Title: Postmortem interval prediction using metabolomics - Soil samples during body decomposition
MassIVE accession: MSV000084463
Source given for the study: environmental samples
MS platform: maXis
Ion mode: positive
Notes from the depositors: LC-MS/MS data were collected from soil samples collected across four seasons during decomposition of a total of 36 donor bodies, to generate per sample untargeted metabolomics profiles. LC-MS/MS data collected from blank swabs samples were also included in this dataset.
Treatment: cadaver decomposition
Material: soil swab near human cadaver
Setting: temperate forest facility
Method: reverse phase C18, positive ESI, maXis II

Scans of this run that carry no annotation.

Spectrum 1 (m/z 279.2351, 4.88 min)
> 95.0873 0.319
> 105.0294 0.144
> 121.0919 0.221
> 127.1143 0.209
> 161.1020 0.139
> 164.0447 0.177
> 179.0992 0.153
> 181.0994 0.139
> 183.0636 0.240
> 193.1737 0.146
> 199.1202 0.158
> 221.1087 0.206
> 261.2291 0.271
> 279.2334 1.000

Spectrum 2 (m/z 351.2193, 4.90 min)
> 93.0692 0.126
> 101.0572 0.163
> 123.0269 0.130
> 153.0924 0.175
> 163.0127 0.128
> 195.0873 0.148
> 217.1392 0.143
> 261.1425 0.123
> 275.0763 0.135
> 277.1412 0.158
> 293.2122 0.143
> 331.1936 0.276
> 349.1769 0.209
> 351.2195 1.000

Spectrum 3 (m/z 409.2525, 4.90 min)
> 149.0533 0.607
> 213.1632 0.458
> 223.1428 0.560
> 224.1647 0.458
> 237.1474 0.523
> 257.0431 0.598
> 287.1219 0.701
> 339.2166 0.560
> 355.2610 0.467
> 387.1534 0.533
> 407.0462 0.467
> 407.1579 0.719
> 407.2257 1.000
> 407.2793 0.542

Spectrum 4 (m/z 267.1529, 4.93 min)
> 99.0870 0.935
> 137.1257 0.833
> 163.0708 0.410
> 169.1242 1.000
> 177.1090 0.615
> 233.2349 0.218
> 249.1008 0.871
> 250.1412 0.231
> 251.1211 0.935
> 251.1595 0.538

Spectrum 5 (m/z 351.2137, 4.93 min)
> 137.0591 0.318
> 149.0579 0.327
> 167.1124 0.234
> 195.1040 0.271
> 209.0668 0.299
> 233.1534 0.355
> 237.0501 0.224
> 237.1140 0.238
> 257.2053 0.346
> 303.2329 0.257
> 333.1875 0.313
> 349.1930 1.000
> 349.2586 0.369
> 351.2132 0.827

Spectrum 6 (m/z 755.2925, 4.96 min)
> 169.0927 0.218
> 235.1075 0.174
> 253.1638 0.326
> 255.1288 0.198
> 313.1827 0.221
> 338.1172 0.203
> 365.1334 0.167
> 409.2300 0.198
> 455.1697 0.260
> 515.2098 0.363
> 575.2333 0.390
> 635.2695 0.696
> 695.2914 1.000
> 696.2844 0.260

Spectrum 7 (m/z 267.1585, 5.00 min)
> 91.0443 0.134
> 141.0815 0.122
> 153.1301 0.141
> 193.0289 0.158
> 201.0090 0.141
> 205.1919 0.205
> 209.1203 0.127
> 211.0626 0.134
> 233.0865 0.132
> 249.1506 0.278
> 250.1925 0.148
> 265.1441 0.122
> 265.1867 0.174
> 267.1545 1.000

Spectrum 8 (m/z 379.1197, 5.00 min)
> 95.0848 0.047
> 135.0599 0.047
> 151.0872 0.048
> 183.1004 0.047
> 187.0391 0.038
> 189.1764 0.064
> 229.1679 0.042
> 302.9802 0.045
> 305.1862 0.052
> 329.2253 0.037
> 331.1967 0.042
> 377.1784 0.093
> 377.2278 0.111
> 379.1151 1.000

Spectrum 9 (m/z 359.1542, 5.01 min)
> 105.0323 0.250
> 137.0614 0.083
> 147.0440 0.198
> 150.0726 0.115
> 163.0432 0.138
> 163.0696 1.000
> 164.0772 0.122
> 195.0706 0.096
> 203.1388 0.085
> 249.1935 0.086
> 291.2510 0.111
> 322.2469 0.121
> 323.2233 0.108
> 357.2027 0.140

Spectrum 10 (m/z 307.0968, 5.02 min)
> 124.0518 0.083
> 185.1281 0.086
> 217.0352 0.059
> 219.0922 0.067
> 221.1318 0.056
> 227.0457 0.071
> 229.1567 0.073
> 245.0724 0.071
> 263.0807 0.064
> 273.1936 0.150
> 291.2000 0.094
> 305.0626 0.085
> 305.1809 0.082
> 307.0982 1.000

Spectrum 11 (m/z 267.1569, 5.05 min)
> 129.0714 0.883
> 147.0812 0.633
> 173.1625 0.750
> 191.1142 0.833
> 195.0990 0.933
> 231.2178 0.600
> 243.0754 0.666
> 249.1557 0.916
> 249.1920 0.700
> 250.1687 0.633
> 251.0007 0.717
> 263.0818 1.000
> 265.1316 0.533

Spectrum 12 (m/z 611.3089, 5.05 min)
> 123.0184 0.139
> 201.0604 0.114
> 257.0345 0.116
> 262.0760 0.122
> 295.0504 0.116
> 337.1008 0.232
> 365.1302 0.126
> 389.2342 0.145
> 423.1932 0.126
> 457.1693 0.126
> 609.2800 0.124
> 609.3183 0.209
> 609.3730 0.128
> 611.3122 1.000

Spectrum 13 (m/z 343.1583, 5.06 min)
> 105.0270 0.116
> 106.0342 0.060
> 121.0950 0.052
> 127.1072 0.050
> 149.0616 0.058
> 163.0280 0.070
> 163.0770 1.000
> 164.0790 0.200
> 215.0200 0.045
> 221.1216 0.042
> 291.1761 0.039
> 307.1970 0.042
> 341.2275 0.069
> 343.1589 0.046

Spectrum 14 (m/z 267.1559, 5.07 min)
> 121.0829 1.000
> 138.0922 0.971
> 193.1017 1.000
> 196.9876 0.391
> 224.0032 0.406
> 244.0648 0.696
> 261.0679 0.217
> 265.1867 0.507
> 265.2201 0.391

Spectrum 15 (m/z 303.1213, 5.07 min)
> 171.0667 0.105
> 181.0920 0.132
> 207.0932 0.130
> 209.0585 0.096
> 259.0569 0.132
> 267.2270 0.048
> 300.2372 0.039
> 301.1199 0.116
> 303.1179 1.000

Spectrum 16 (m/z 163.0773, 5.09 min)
> 105.0376 0.589
> 163.0778 1.000

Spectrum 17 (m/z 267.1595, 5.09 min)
> 85.0991 0.380
> 105.0339 0.371
> 127.1108 0.454
> 174.1035 1.000
> 245.0765 0.751
> 251.1844 0.454

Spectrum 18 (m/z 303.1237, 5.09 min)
> 102.0958 0.806
> 149.0574 0.702
> 163.1096 0.537
> 195.1046 0.478
> 229.1822 0.567
> 245.1709 0.642
> 269.2035 0.865
> 283.1397 0.746
> 284.0446 1.000

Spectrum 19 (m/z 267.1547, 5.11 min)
> 127.0751 0.128
> 171.0773 0.088
> 189.0800 0.095
> 233.1653 0.070
> 248.9957 0.093
> 250.1450 0.064
> 250.2168 0.057
> 251.1236 0.110
> 251.1986 0.159
> 254.0637 0.053
> 267.1514 1.000

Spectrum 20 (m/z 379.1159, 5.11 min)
> 127.1099 0.100
> 149.0197 0.122
> 195.1169 0.100
> 198.0349 0.104
> 212.1552 0.112
> 265.1308 0.106
> 275.1172 0.100
> 305.0814 0.140
> 312.3105 0.122
> 359.2821 0.120
> 364.1983 0.106
> 369.0667 0.118
> 377.2274 0.196
> 379.1209 1.000

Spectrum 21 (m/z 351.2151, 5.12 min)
> 165.0882 0.180
> 181.0817 0.204
> 183.0869 0.235
> 187.1498 0.194
> 195.1025 0.160
> 217.0479 0.163
> 217.1021 0.184
> 223.0913 0.170
> 253.1032 0.218
> 291.1978 0.160
> 332.1692 0.177
> 349.1563 0.156
> 349.2056 0.901
> 351.2099 1.000

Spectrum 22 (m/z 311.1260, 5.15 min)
> 107.0845 0.108
> 109.0983 0.124
> 137.0577 0.091
> 142.9386 0.089
> 144.9337 0.135
> 167.1008 0.091
> 211.1247 0.146
> 249.1907 0.095
> 274.1916 0.135
> 293.1850 0.101
> 293.2183 0.272
> 309.1786 0.262
> 309.2115 0.192
> 311.1277 1.000

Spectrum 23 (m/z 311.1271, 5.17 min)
> 129.0731 0.175
> 144.9297 0.144
> 155.0962 0.144
> 164.0597 0.168
> 215.0721 0.277
> 217.1999 0.295
> 229.1981 0.172
> 247.2134 0.193
> 283.2227 0.161
> 291.1979 0.432
> 295.2202 0.832
> 309.0882 0.154
> 309.1497 0.228
> 311.1256 1.000

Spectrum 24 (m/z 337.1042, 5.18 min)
> 84.9905 0.005
> 97.0238 0.007
> 97.1009 0.006
> 147.9717 0.005
> 199.9067 0.009
> 289.2303 0.006
> 303.2331 0.006
> 303.9394 0.005
> 335.1254 0.008
> 335.1492 0.011
> 335.2171 0.037
> 337.1050 1.000

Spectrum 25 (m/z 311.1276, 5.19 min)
> 111.1121 0.311
> 142.8941 0.301
> 153.0990 0.325
> 167.0739 0.249
> 176.1188 0.220
> 189.1127 0.411
> 189.1433 0.301
> 190.1207 0.254
> 195.1365 0.325
> 209.1430 0.297
> 225.0412 0.335
> 230.1403 0.268
> 295.2239 1.000
> 309.2122 0.220

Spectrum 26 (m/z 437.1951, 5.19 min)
> 149.0634 0.101
> 177.1045 0.122
> 225.1475 0.134
> 239.1401 0.099
> 279.1015 0.101
> 292.9006 0.112
> 307.1128 0.138
> 369.1962 0.081
> 419.2481 0.083
> 421.3021 0.116
> 435.2468 0.281
> 435.2709 0.264
> 435.3063 0.124
> 437.1887 1.000

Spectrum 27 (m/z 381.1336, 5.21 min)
> 140.1191 0.051
> 171.1182 0.034
> 195.0069 0.054
> 213.9600 0.046
> 259.0796 0.093
> 263.1684 0.044
> 307.1237 0.036
> 312.1241 0.043
> 325.1660 0.047
> 363.1989 0.034
> 379.1310 0.066
> 379.2006 0.040
> 379.2360 0.042
> 381.1357 1.000

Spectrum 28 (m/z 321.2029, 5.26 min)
> 151.0742 0.170
> 174.0918 0.173
> 175.0712 0.093
> 176.0643 0.112
> 177.0891 0.096
> 179.0056 0.074
> 208.0910 0.162
> 247.1552 0.146
> 259.1827 0.136
> 281.1239 0.114
> 319.1703 0.136
> 319.2151 0.101
> 319.2974 0.101
> 321.2060 1.000

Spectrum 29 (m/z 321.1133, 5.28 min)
> 176.0403 0.097
> 247.1462 0.164
> 262.0939 0.062
> 275.0610 0.161
> 302.1961 0.116
> 304.2122 0.113
> 319.0975 0.185
> 319.2282 0.046
> 319.3044 0.091
> 321.1089 1.000

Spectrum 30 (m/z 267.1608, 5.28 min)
> 96.0892 0.907
> 137.0927 0.662
> 141.1279 0.883
> 210.9324 0.569
> 229.2225 0.512
> 248.1646 0.721
> 249.1891 1.000
> 262.9901 0.535
> 263.0202 0.139
> 265.1874 0.488

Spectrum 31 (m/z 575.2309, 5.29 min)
> 189.1042 0.107
> 239.1327 0.106
> 243.0336 0.113
> 261.1095 0.732
> 335.2168 0.118
> 337.1070 1.000
> 338.1083 0.223
> 339.1111 0.127
> 363.2679 0.096
> 365.1341 0.842
> 365.2178 0.107
> 366.1366 0.265
> 405.2263 0.101
> 573.3588 0.102

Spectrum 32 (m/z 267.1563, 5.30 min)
> 97.0595 0.785
> 165.0707 0.527
> 176.1094 0.419
> 180.0107 0.624
> 207.1852 0.290
> 209.1517 0.312
> 221.1966 0.301
> 249.1879 0.430
> 263.0769 0.462
> 265.1549 1.000

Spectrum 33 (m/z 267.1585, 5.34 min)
> 123.0723 0.072
> 124.0821 0.032
> 143.0660 0.088
> 184.1801 0.091
> 209.1135 0.114
> 214.1504 0.067
> 214.9994 0.079
> 225.0466 0.044
> 239.0690 0.114
> 241.1215 0.079
> 249.1967 0.177
> 251.1391 0.067
> 265.1373 0.049
> 267.1599 1.000

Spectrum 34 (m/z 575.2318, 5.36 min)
> 95.0873 0.052
> 105.0388 0.056
> 149.0597 0.063
> 172.1086 0.048
> 227.1272 0.061
> 261.1044 0.313
> 262.1151 0.079
> 277.2088 0.056
> 337.1068 1.000
> 338.1069 0.172
> 339.0728 0.050
> 385.2094 0.056
> 399.2407 0.056
> 557.3231 0.050

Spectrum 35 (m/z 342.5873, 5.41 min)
> 105.0320 0.657
> 149.0293 0.094
> 149.0600 1.000
> 150.0585 0.119
> 163.0551 0.237
> 163.0769 0.898
> 164.0521 0.075
> 164.0827 0.075
> 200.9760 0.069
> 238.9995 0.234
> 265.0063 0.189
> 283.0248 0.400
> 284.0268 0.207
> 285.0016 0.121

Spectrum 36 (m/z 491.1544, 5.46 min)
> 105.0334 0.489
> 149.0592 0.325
> 160.9902 0.165
> 215.0247 0.109
> 249.0405 0.067
> 285.0618 0.110
> 334.0491 0.088
> 334.0937 1.000
> 335.0951 0.245
> 371.0836 0.201
> 389.0942 0.114
> 475.0738 0.228
> 475.1066 0.600
> 476.1157 0.146

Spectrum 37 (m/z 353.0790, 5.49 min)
> 131.0844 0.296
> 149.0602 0.241
> 191.1451 0.222
> 225.2026 0.272
> 243.2058 0.366
> 261.2204 1.000
> 295.1380 0.241
> 319.2246 0.370
> 335.2640 0.230
> 349.1879 0.307
> 351.0710 0.405
> 351.0959 0.315
> 351.1961 0.397
> 351.2209 0.296

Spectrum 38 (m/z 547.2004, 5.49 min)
> 209.1184 0.032
> 233.0720 0.111
> 234.0107 0.032
> 234.0808 0.043
> 291.1551 0.044
> 337.0562 0.173
> 337.1017 1.000
> 338.0297 0.037
> 338.1143 0.230
> 491.2708 0.037
> 526.2976 0.035
> 545.1912 0.040
> 545.2609 0.050
> 545.3198 0.061

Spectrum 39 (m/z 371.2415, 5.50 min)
> 97.1051 0.120
> 125.0928 0.181
> 163.0814 0.056
> 172.0809 0.052
> 189.0993 0.074
> 190.1068 0.051
> 193.0699 0.050
> 223.0669 0.048
> 227.1358 0.132
> 257.2279 0.064
> 285.1760 0.049
> 335.2306 0.058
> 369.2221 0.050
> 371.2388 1.000

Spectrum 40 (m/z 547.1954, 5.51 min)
> 125.0533 0.027
> 188.0816 0.025
> 190.1273 0.030
> 216.1907 0.032
> 233.0471 0.034
> 233.0773 0.162
> 234.0793 0.039
> 286.1786 0.029
> 337.0203 0.055
> 337.1032 1.000
> 338.1059 0.183
> 545.1879 0.034
> 545.2531 0.035
> 545.3480 0.093

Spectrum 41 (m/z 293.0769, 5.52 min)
> 149.0535 0.049
> 149.0701 0.139
> 167.0928 0.032
> 172.0852 0.021
> 175.1514 0.045
> 179.1473 0.060
> 193.0654 0.061
> 217.0464 0.050
> 247.2002 0.063
> 275.1816 0.038
> 276.1900 0.021
> 291.1694 0.045
> 293.0799 1.000

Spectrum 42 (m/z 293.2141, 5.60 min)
> 95.0525 0.169
> 141.0983 0.110
> 151.1218 0.162
> 163.1225 0.135
> 165.1728 0.135
> 166.0571 0.127
> 175.1290 0.164
> 193.1679 0.123
> 224.1428 0.167
> 272.0710 0.132
> 275.1989 0.120
> 276.2204 0.127
> 291.1787 0.177
> 293.2111 1.000

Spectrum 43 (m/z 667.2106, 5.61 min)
> 230.0673 0.043
> 233.0666 0.050
> 257.1527 0.042
> 270.1035 0.041
> 337.1042 1.000
> 338.1115 0.276
> 351.1147 0.041
> 351.1974 0.105
> 353.0910 0.079
> 357.1379 0.055
> 415.2600 0.049
> 512.1729 0.046
> 639.3250 0.051
> 665.2189 0.042

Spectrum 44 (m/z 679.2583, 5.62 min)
> 337.1045 0.516
> 338.1047 0.087
> 363.2534 0.029
> 365.0352 0.030
> 365.1355 1.000
> 366.1408 0.255
> 367.1401 0.052

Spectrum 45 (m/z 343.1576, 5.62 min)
> 105.0334 0.288
> 106.0293 0.048
> 124.0155 0.070
> 157.0880 0.056
> 163.0768 1.000
> 164.0837 0.177
> 165.0713 0.057
> 167.1116 0.051
> 183.1191 0.060
> 191.0567 0.071
> 259.1147 0.055
> 305.1909 0.054
> 309.2282 0.054
> 325.2345 0.051

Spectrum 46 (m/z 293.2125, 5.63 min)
> 140.0759 0.115
> 158.0823 0.107
> 163.0919 0.122
> 171.1059 0.105
> 177.1337 0.122
> 191.1500 0.105
> 247.0499 0.156
> 249.0508 0.115
> 253.1329 0.120
> 257.1505 0.120
> 259.2122 0.120
> 277.1701 0.105
> 291.1745 0.291
> 293.2161 1.000

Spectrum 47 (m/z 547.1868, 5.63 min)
> 227.1306 0.035
> 228.1371 0.040
> 233.0779 0.207
> 315.1087 0.035
> 337.0423 0.087
> 337.1063 1.000
> 338.0459 0.048
> 338.1107 0.272
> 369.2137 0.039
> 417.2208 0.046
> 529.3587 0.044
> 545.1517 0.096
> 545.1910 0.096
> 545.3531 0.208

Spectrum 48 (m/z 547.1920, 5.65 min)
> 101.0722 0.034
> 173.0753 0.029
> 191.1068 0.031
> 233.0769 0.097
> 234.0894 0.048
> 243.1290 0.035
> 337.0210 0.065
> 337.1056 1.000
> 338.0495 0.051
> 338.1098 0.291
> 339.1107 0.037
> 383.1413 0.030
> 545.2967 0.072
> 545.3361 0.124

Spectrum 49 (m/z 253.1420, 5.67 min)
> 109.1007 0.106
> 121.1047 0.228
> 141.0913 0.129
> 155.1204 0.174
> 179.1448 0.109
> 235.1354 0.154
> 237.2199 0.141
> 253.1450 1.000

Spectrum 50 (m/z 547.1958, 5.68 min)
> 149.0923 0.034
> 227.1320 0.036
> 232.9234 0.027
> 233.0469 0.040
> 233.0810 0.153
> 245.0658 0.026
> 337.0030 0.033
> 337.1054 1.000
> 338.1094 0.165
> 374.3112 0.035
> 545.1890 0.033
> 545.2252 0.027
> 545.2990 0.070
> 545.3575 0.188

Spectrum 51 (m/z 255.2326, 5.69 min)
> 95.0706 0.292
> 97.0533 0.207
> 97.0652 0.194
> 125.0822 0.226
> 140.1191 0.185
> 143.1004 0.219
> 163.1514 0.385
> 172.1289 0.223
> 181.1137 0.182
> 213.2038 0.219
> 219.2073 0.461
> 220.1883 0.213
> 237.2253 1.000
> 239.2043 0.219

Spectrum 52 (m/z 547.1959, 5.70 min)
> 141.0890 0.057
> 233.0836 0.127
> 247.1277 0.060
> 255.2237 0.058
> 259.1819 0.065
> 271.1604 0.045
> 337.0273 0.065
> 337.1044 1.000
> 338.0672 0.062
> 338.1117 0.299
> 339.1128 0.059
> 373.1936 0.047
> 433.1651 0.065
> 545.3453 0.186

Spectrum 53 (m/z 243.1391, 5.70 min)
> 93.0707 0.141
> 99.0828 0.101
> 165.1680 0.179
> 167.1262 0.114
> 197.1923 0.125
> 204.1086 0.060
> 225.1336 0.092
> 225.1759 0.098
> 235.0939 0.095
> 240.8333 0.052
> 243.1383 1.000

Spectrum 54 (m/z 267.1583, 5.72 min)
> 99.0461 0.166
> 137.0495 0.150
> 141.0958 0.186
> 154.9839 0.153
> 155.0843 0.274
> 165.0755 0.127
> 223.1965 0.124
> 246.0721 0.114
> 249.1897 0.212
> 250.1581 0.169
> 265.2540 0.127
> 267.1588 1.000

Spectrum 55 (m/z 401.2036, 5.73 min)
> 135.0807 0.295
> 161.0935 0.451
> 171.1028 0.172
> 177.0687 0.179
> 203.1841 0.190
> 220.1030 0.216
> 285.0630 0.220
> 381.2587 0.179
> 387.1505 0.183
> 399.0739 0.209
> 399.1097 0.183
> 399.1617 0.239
> 399.2234 0.321
> 399.3006 1.000

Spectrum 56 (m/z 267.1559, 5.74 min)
> 91.0604 0.982
> 151.0713 0.931
> 151.8760 0.569
> 152.1427 0.655
> 167.0493 0.844
> 175.1397 1.000
> 205.1953 0.707
> 207.1062 0.913
> 249.1335 0.603
> 249.1511 0.603
> 249.2137 0.431
> 251.1632 0.776

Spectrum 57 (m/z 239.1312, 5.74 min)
> 163.0479 0.062
> 163.0776 1.000
> 197.0102 0.065
> 208.9887 0.077
> 211.1960 0.058
> 223.1406 0.055
> 223.1659 0.077

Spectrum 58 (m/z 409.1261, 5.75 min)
> 85.1004 0.137
> 107.0918 0.162
> 108.0322 0.160
> 121.0990 0.167
> 173.0107 0.114
> 205.1288 0.153
> 211.1406 0.121
> 231.1043 0.162
> 259.2092 0.114
> 346.1817 0.124
> 375.2494 0.112
> 393.3035 0.149
> 407.1504 0.368
> 409.1232 1.000

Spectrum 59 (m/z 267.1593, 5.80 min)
> 95.0462 0.115
> 95.0843 0.146
> 98.9795 0.191
> 111.1149 0.119
> 127.1406 0.079
> 167.1470 0.124
> 183.1411 0.047
> 205.1850 0.117
> 249.1388 0.085
> 249.2309 0.083
> 251.2000 0.151
> 267.1561 1.000

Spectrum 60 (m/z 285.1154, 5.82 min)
> 97.1003 0.069
> 105.0343 0.303
> 153.1557 0.104
> 163.0259 0.124
> 163.0771 1.000
> 185.1116 0.089
> 239.0022 0.063
> 247.2302 0.092
> 265.2276 0.069
> 265.2514 0.084
> 266.2014 0.074
> 269.2285 0.056
> 283.1425 0.102
> 283.2224 0.048

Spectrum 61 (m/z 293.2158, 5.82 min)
> 105.0352 0.631
> 123.1191 0.878
> 133.1046 1.000
> 139.1157 0.554
> 147.0888 0.508
> 177.1282 0.631
> 235.1417 0.600
> 237.2190 0.677
> 247.0845 0.308
> 247.2112 0.846
> 251.1856 0.616
> 257.0963 0.754
> 257.1690 0.446
> 277.2100 0.708

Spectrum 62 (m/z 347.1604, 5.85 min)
> 163.0699 0.050
> 167.0128 0.055
> 249.1407 0.063
> 257.2106 0.065
> 291.0277 0.055
> 291.0525 0.086
> 291.0962 0.377
> 307.0979 0.071
> 309.0022 0.078
> 343.2179 0.084
> 345.1637 0.083
> 345.1974 0.134
> 345.2223 0.057
> 347.1619 1.000

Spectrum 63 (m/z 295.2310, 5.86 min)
> 97.0953 0.220
> 99.0833 0.208
> 127.1175 0.173
> 138.0487 0.182
> 157.1038 0.179
> 167.1505 0.217
> 179.1448 0.182
> 181.1584 0.173
> 216.0747 0.267
> 277.2127 0.535
> 279.1752 0.239
> 279.2253 0.500
> 293.2095 0.579
> 295.2278 1.000

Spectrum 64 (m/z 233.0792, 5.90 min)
> 105.0087 0.106
> 105.0340 0.073
> 133.0653 0.049
> 160.9939 0.047
> 179.0026 0.048
> 181.0150 0.069
> 209.1969 0.015
> 214.9900 0.014
> 215.0200 0.245
> 216.0225 0.037
> 233.0797 1.000

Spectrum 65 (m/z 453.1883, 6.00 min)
> 189.1184 0.037
> 245.0962 0.037
> 255.1536 0.034
> 273.1630 0.037
> 277.2090 0.034
> 295.0706 0.032
> 317.1612 0.034
> 398.3350 0.032
> 402.1136 0.032
> 406.3000 0.035
> 433.3316 0.035
> 435.2948 0.067
> 451.2934 0.053
> 453.1858 1.000

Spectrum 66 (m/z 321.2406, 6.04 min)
> 98.1013 0.074
> 107.0820 0.140
> 151.0606 0.126
> 163.0723 0.122
> 175.0943 0.117
> 227.1871 0.115
> 233.8414 0.030
> 263.1672 0.108
> 291.2007 0.097
> 305.2111 0.090
> 318.3655 0.057
> 321.2416 1.000

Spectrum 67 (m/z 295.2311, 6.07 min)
> 93.0732 0.058
> 105.0345 0.048
> 107.0852 0.119
> 145.0945 0.056
> 151.0884 0.045
> 161.1189 0.092
> 166.1301 0.046
> 171.0981 0.044
> 175.0870 0.042
> 179.1412 0.145
> 259.1911 0.052
> 277.2183 1.000
> 278.2242 0.221
> 279.2289 0.055

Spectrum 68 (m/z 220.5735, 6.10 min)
> 86.9614 0.166
> 105.0306 0.267
> 107.0890 0.142
> 134.9813 0.169
> 144.9358 0.058
> 161.0991 0.116
> 163.0802 1.000
> 198.0211 0.099
> 215.0261 0.616

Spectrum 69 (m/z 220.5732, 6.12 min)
> 105.0348 0.263
> 163.0743 1.000
> 164.0555 0.083
> 175.1126 0.066
> 178.9728 0.066
> 189.0060 0.077
> 197.0080 0.054
> 212.9859 0.085
> 215.0222 0.183

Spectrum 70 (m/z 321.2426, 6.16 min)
> 131.8455 0.044
> 211.0763 0.029
> 221.1146 0.070
> 225.1870 0.095
> 245.2079 0.062
> 260.1975 0.076
> 263.2451 0.036
> 264.2388 0.057
> 281.2601 0.022
> 282.7957 0.040
> 302.1916 0.065
> 303.2177 0.142
> 319.2239 0.119
> 321.2406 1.000

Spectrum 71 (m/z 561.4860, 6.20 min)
> 133.0894 0.079
> 177.1072 0.073
> 247.2120 0.040
> 279.2322 0.041
> 291.2364 0.121
> 307.2654 0.094
> 321.2807 0.051
> 405.3597 0.053
> 407.2083 0.048
> 419.3918 0.049
> 433.4030 0.038
> 543.4804 0.057
> 544.4757 0.040
> 561.4847 1.000

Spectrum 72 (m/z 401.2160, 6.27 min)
> 141.0193 0.083
> 159.0334 0.069
> 169.0152 0.193
> 187.0239 0.650
> 188.0322 0.061
> 215.0220 0.657
> 216.0196 0.121
> 225.0713 0.076
> 243.0850 0.106
> 271.0819 1.000
> 272.0852 0.159
> 299.1448 0.144
> 327.1312 0.063
> 401.2156 0.078

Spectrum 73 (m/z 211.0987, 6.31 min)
> 149.0596 1.000
> 149.6849 0.156

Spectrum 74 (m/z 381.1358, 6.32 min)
> 127.0829 0.173
> 195.0910 0.173
> 195.1300 0.246
> 251.0513 0.180
> 261.0888 0.750
> 261.1114 0.923
> 262.1174 0.195
> 265.2070 0.195
> 339.2361 0.320
> 353.2033 0.165
> 363.3142 0.342
> 379.1560 1.000
> 379.2401 0.368
> 379.3431 0.165

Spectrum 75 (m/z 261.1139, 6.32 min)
> 183.1482 1.000

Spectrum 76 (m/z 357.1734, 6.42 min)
> 95.0862 0.184
> 119.0346 0.192
> 163.0732 0.621
> 164.0763 0.170
> 177.0585 0.145
> 177.0899 0.440
> 178.1008 0.176
> 183.1014 0.123
> 213.1124 0.189
> 225.2294 0.156
> 338.2770 0.145
> 355.1821 0.120
> 355.2098 0.109
> 355.2808 1.000

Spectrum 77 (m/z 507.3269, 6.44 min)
> 85.0994 0.045
> 89.0601 0.054
> 113.1137 0.034
> 177.0842 0.029
> 177.1008 0.031
> 189.0112 0.034
> 225.0667 0.028
> 272.2751 0.032
> 283.1787 0.029
> 327.2098 0.052
> 341.2046 0.031
> 382.2024 0.036
> 505.3346 0.032
> 507.3300 1.000

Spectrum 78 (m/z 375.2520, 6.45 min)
> 127.1349 0.067
> 149.0248 0.043
> 149.0591 0.048
> 162.9387 0.053
> 173.0829 0.044
> 177.0617 0.070
> 179.0439 0.044
> 195.1319 0.066
> 196.1148 0.063
> 261.2310 0.036
> 273.0439 0.034
> 341.2044 0.040
> 371.2012 0.035
> 375.2516 1.000

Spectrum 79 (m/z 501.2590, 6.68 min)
> 193.2061 0.026
> 215.0447 0.071
> 234.0582 0.028
> 343.1382 0.033
> 345.1420 0.038
> 371.1312 0.063
> 399.2056 0.026
> 400.1734 0.026
> 401.2027 0.031
> 427.1955 0.029
> 445.1879 0.181
> 446.1960 0.030
> 499.3208 0.034
> 501.2537 1.000

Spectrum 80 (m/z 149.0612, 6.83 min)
> 105.0329 0.114
> 149.0592 1.000

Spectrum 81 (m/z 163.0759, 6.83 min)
> 105.0318 0.358
> 105.0668 0.038
> 163.0785 1.000

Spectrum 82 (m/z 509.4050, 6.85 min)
> 133.0864 0.878
> 177.1084 0.369
> 211.0895 0.490
> 221.1384 0.227
> 222.1448 0.267
> 248.2153 0.263
> 291.1901 0.243
> 327.1740 0.631
> 327.2067 1.000
> 332.2459 0.255
> 471.3548 0.216
> 507.3313 0.267
> 507.3673 0.224
> 509.4120 0.890

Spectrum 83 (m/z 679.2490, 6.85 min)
> 337.0370 0.039
> 337.1075 0.488
> 338.1062 0.108
> 365.0445 0.037
> 365.1365 1.000
> 366.1418 0.185
> 367.1491 0.026
> 677.4779 0.252

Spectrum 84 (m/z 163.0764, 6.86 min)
> 105.0303 0.216
> 163.0783 1.000

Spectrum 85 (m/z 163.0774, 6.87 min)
> 105.0331 0.728
> 123.0825 0.120
> 163.0780 1.000

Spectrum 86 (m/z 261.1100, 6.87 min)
> 258.1181 0.017
> 261.1118 1.000

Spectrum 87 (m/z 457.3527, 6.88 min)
> 163.0919 0.036
> 163.1457 0.039
> 189.1634 0.040
> 207.1548 0.050
> 228.0479 0.037
> 235.0939 0.040
> 271.0801 0.077
> 327.1359 0.073
> 351.7036 0.050
> 438.3465 0.042
> 455.2738 0.043
> 455.3117 0.123
> 455.3444 0.152
> 457.3477 1.000

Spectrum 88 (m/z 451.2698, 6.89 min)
> 131.0423 0.055
> 135.0911 0.053
> 149.0292 0.065
> 159.1057 0.049
> 161.0903 0.060
> 223.0607 0.055
> 227.1659 0.063
> 249.1502 0.048
> 337.0897 0.107
> 391.3459 0.055
> 395.2043 0.053
> 435.3808 0.064
> 449.2511 0.077
> 451.2686 1.000

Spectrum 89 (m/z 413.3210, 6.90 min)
> 105.0732 0.071
> 107.0895 0.052
> 143.0795 0.055
> 177.1091 0.055
> 213.1683 0.055
> 226.1666 0.052
> 251.2348 0.058
> 281.1478 0.081
> 295.1940 0.082
> 394.2808 0.059
> 395.3818 0.053
> 396.3802 0.122
> 397.3506 0.080
> 413.3233 1.000

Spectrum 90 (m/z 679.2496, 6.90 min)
> 227.1344 0.022
> 336.9848 0.021
> 337.0099 0.021
> 337.1040 0.446
> 338.1109 0.120
> 355.2853 0.030
> 365.0407 0.028
> 365.1371 1.000
> 366.1381 0.214
> 677.4728 0.145

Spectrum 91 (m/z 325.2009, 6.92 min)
> 121.0635 0.045
> 121.0978 0.043
> 135.1217 0.054
> 186.2262 0.057
> 195.1137 0.052
> 213.1790 0.035
> 215.1661 0.066
> 247.2423 0.024
> 248.1758 0.040
> 256.2676 0.052
> 291.2668 0.036
> 307.2679 0.098
> 323.2049 0.072
> 325.1968 1.000
